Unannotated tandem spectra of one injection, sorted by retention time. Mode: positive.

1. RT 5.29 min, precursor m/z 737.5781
184.073|153; 347.259|11; 558.501|14; 596.473|12; 621.342|16; 677.457|8; 678.463|13; 679.541|18; 679.567|13; 699.547|8; 719.581|9; 720.490|9; 723.526|7; 724.558|13; 737.570|999

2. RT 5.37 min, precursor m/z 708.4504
88.113|999; 184.072|134; 488.478|93; 525.516|70; 567.438|54; 621.342|279; 621.368|62; 649.498|150; 678.983|94; 691.353|50; 706.164|71

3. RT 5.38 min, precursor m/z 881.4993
184.072|88; 490.387|70; 491.399|75; 780.551|999; 781.558|51; 782.574|50; 796.544|92; 837.502|43; 850.495|51; 881.511|719

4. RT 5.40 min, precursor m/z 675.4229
184.074|164; 658.423|8; 675.423|999

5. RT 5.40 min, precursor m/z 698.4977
119.085|109; 184.075|18; 385.288|12; 413.315|12; 515.392|18; 638.148|20; 638.451|20; 639.450|25; 653.400|10; 653.437|247; 698.502|999

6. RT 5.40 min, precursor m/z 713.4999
184.073|74; 528.473|70; 529.475|154; 530.478|586; 653.472|196; 654.473|999

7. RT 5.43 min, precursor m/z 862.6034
184.073|98; 602.528|51; 775.562|136; 804.552|999; 862.613|336

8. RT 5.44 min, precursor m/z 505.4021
59.063|531; 118.036|23; 392.278|31; 447.394|44; 463.386|23; 470.361|23; 505.406|999

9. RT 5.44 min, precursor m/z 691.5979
184.073|999; 185.076|329; 186.077|147; 673.551|44

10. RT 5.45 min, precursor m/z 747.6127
184.073|321; 689.557|999

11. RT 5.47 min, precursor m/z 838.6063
184.072|106; 753.523|107; 780.550|999; 838.602|267

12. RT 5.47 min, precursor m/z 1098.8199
184.074|29; 689.545|56; 690.552|113; 690.579|56; 708.395|171; 708.425|114; 712.545|278; 712.575|57; 724.532|29; 752.518|236; 753.532|295; 754.534|29; 826.531|309; 1098.809|999

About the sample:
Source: Homo sapiens
Sample: clinical group: healthy control; treatment: rest; material: plasma; method: reversed-phase LC-MS, positive mode, QTOF
Dataset: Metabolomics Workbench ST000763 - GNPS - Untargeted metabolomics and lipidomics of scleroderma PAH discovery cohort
